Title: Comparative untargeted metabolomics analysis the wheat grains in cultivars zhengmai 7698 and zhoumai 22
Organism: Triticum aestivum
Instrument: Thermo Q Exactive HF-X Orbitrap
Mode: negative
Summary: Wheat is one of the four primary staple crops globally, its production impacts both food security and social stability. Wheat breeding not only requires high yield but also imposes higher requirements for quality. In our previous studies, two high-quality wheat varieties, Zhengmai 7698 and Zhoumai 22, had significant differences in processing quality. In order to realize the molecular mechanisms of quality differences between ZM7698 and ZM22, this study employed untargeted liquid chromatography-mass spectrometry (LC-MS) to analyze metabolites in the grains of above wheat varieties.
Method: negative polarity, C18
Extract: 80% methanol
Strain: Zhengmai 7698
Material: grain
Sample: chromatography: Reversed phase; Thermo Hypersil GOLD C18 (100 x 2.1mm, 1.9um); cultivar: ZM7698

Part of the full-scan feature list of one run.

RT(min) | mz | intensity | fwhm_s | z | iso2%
11.16 | 447.3843 | 1.0e6 | 5 | - | -
11.18 | 937.5903 | 4.6e6 | 6 | 1 | 21
11.18 | 395.2777 | 2.8e6 | 5 | 1 | -
11.18 | 1051.5831 | 2.3e6 | 5 | 1 | 21
11.19 | 281.2849 | 1.0e6 | 5 | - | -
11.20 | 367.3582 | 5.3e6 | 8 | 1 | -
11.20 | 374.9065 | 3.3e6 | 58 | - | -
11.20 | 429.3738 | 3.3e6 | 6 | 1 | -
11.20 | 693.4508 | 3.1e6 | 14 | 1 | -
11.20 | 693.4947 | 1.8e6 | 5 | 1 | -
11.22 | 743.4877 | 2.7e6 | 18 | 1 | -
11.23 | 419.3168 | 4.2e6 | 5 | 1 | -
11.23 | 671.4665 | 3.8e6 | 19 | 1 | -
11.23 | 891.5456 | 1.4e6 | 8 | 1 | -
11.24 | 777.5530 | 3.2e6 | 9 | 1 | 16
11.24 | 813.5300 | 1.4e6 | 8 | 1 | 43
11.25 | 316.9391 | 1.5e6 | 5 | - | -
11.25 | 248.9544 | 1.5e6 | 14 | - | -
11.25 | 451.3253 | 1.0e6 | 31 | 1 | -
11.25 | 112.9880 | 1.0e6 | 9 | - | -
11.26 | 555.2141 | 6.4e6 | 5 | 1 | -
11.26 | 487.2267 | 6.1e6 | 5 | 1 | -
11.26 | 419.2393 | 5.6e6 | 5 | 1 | -
11.26 | 1061.8245 | 4.2e6 | 5 | 1 | 23
11.26 | 623.2018 | 4.2e6 | 5 | 1 | -
11.26 | 691.1895 | 3.8e6 | 5 | 1 | -
11.26 | 759.1769 | 3.1e6 | 5 | 1 | -
11.26 | 895.1516 | 1.8e6 | 5 | 1 | -
11.26 | 589.5182 | 1.6e6 | 4 | 1 | -
11.26 | 413.2222 | 1.3e6 | 6 | - | -
11.26 | 819.5040 | 1.2e6 | 31 | 1 | -
11.26 | 329.2698 | 1.0e6 | 5 | - | -
11.27 | 437.3637 | 4.6e6 | 9 | 1 | -
11.27 | 827.1646 | 2.5e6 | 5 | 1 | -
11.27 | 758.4985 | 1.7e6 | 12 | 1 | -
11.27 | 397.2445 | 1.3e6 | 5 | 1 | -
11.27 | 963.1391 | 1.0e6 | 5 | 1 | -
11.30 | 417.3376 | 7.7e6 | 5 | 1 | 4
11.32 | 634.8911 | 1.8e6 | 14 | - | -
11.33 | 1074.5110 | 1.3e6 | 9 | - | -
11.33 | 578.4302 | 1.3e6 | 16 | 1 | -
11.33 | 397.3323 | 1.1e6 | 6 | 1 | -
11.34 | 566.9035 | 2.6e6 | 15 | 1 | -
11.34 | 498.9161 | 2.3e6 | 13 | 1 | 19
11.34 | 702.8785 | 1.4e6 | 14 | 1 | 22
11.35 | 353.3061 | 2.4e6 | 5 | 1 | -
11.36 | 339.3268 | 4.9e6 | 6 | 1 | -
11.36 | 577.4267 | 3.3e6 | 15 | - | -
11.36 | 938.5366 | 3.1e6 | 11 | 1 | 15
11.36 | 1006.5235 | 1.7e6 | 9 | 1 | 19
11.36 | 563.5523 | 1.4e6 | 9 | 1 | -
11.36 | 754.5040 | 1.3e6 | 9 | 1 | -
11.36 | 638.6120 | 1.2e6 | 11 | 1 | -
11.36 | 364.9374 | 1.1e6 | 16 | - | -
11.37 | 870.5488 | 6.4e6 | 12 | 1 | 15
11.37 | 297.0471 | 1.7e6 | 30 | 1 | -
11.37 | 225.0250 | 1.4e6 | 17 | - | -
11.38 | 294.9534 | 6.4e6 | 17 | 1 | 15
11.38 | 430.9283 | 3.0e6 | 17 | 1 | -
11.39 | 226.9657 | 6.7e6 | 22 | - | -
11.39 | 144.9983 | 2.3e6 | 25 | - | -
11.39 | 473.4002 | 1.4e6 | 8 | 1 | -
11.39 | 212.9987 | 1.1e6 | 77 | - | -
11.41 | 854.8308 | 1.3e6 | 12 | - | -
11.42 | 742.5845 | 6.6e6 | 8 | 1 | 15
11.42 | 650.8689 | 5.8e6 | 11 | - | -
11.42 | 718.8564 | 3.7e6 | 11 | - | -
11.42 | 786.8441 | 2.4e6 | 11 | - | -
11.42 | 583.8846 | 1.2e6 | 12 | 1 | -
11.43 | 788.5901 | 3.4e6 | 8 | 1 | 15
11.43 | 409.3688 | 3.3e6 | 7 | 1 | -
11.43 | 312.2908 | 1.4e6 | 19 | - | -
11.43 | 793.5473 | 1.0e6 | 7 | 1 | -
11.44 | 839.5533 | 2.4e6 | 7 | 1 | 18
11.44 | 228.9633 | 1.2e6 | 22 | - | -
11.44 | 174.9628 | 1.0e6 | 4 | - | -
11.45 | 309.2800 | 7.6e6 | 5 | 1 | -
11.45 | 377.2675 | 1.5e6 | 4 | - | -
11.46 | 628.8738 | 1.3e6 | 11 | - | -
11.47 | 624.5213 | 5.8e6 | 7 | 1 | 12
11.47 | 443.3532 | 1.8e6 | 6 | 1 | -
11.48 | 492.8990 | 2.5e6 | 16 | - | -
11.48 | 409.3327 | 1.4e6 | 8 | - | -
11.49 | 578.5158 | 8.1e6 | 7 | 1 | 8
11.49 | 780.8268 | 2.9e6 | 8 | 1 | -
11.49 | 560.8863 | 1.9e6 | 11 | 1 | -
11.49 | 848.8145 | 1.5e6 | 9 | - | -
11.49 | 1055.6147 | 1.3e6 | 8 | 1 | 35
11.50 | 941.6214 | 5.1e6 | 9 | 1 | 23
11.50 | 645.8553 | 1.1e6 | 14 | - | -
11.51 | 637.5896 | 1.4e6 | 17 | - | -
11.51 | 910.7852 | 1.0e6 | 9 | - | -
11.52 | 712.8395 | 5.2e6 | 11 | 1 | -
11.52 | 925.5067 | 1.3e6 | 33 | - | -
11.53 | 605.4064 | 4.2e6 | 5 | 1 | -
11.53 | 424.9116 | 3.4e6 | 19 | 1 | -
11.54 | 174.9461 | 2.8e6 | 5 | - | -
11.54 | 690.8448 | 1.3e6 | 12 | 1 | -
11.55 | 736.4933 | 3.2e6 | 15 | 1 | -
11.55 | 116.9197 | 2.7e6 | 33 | - | -
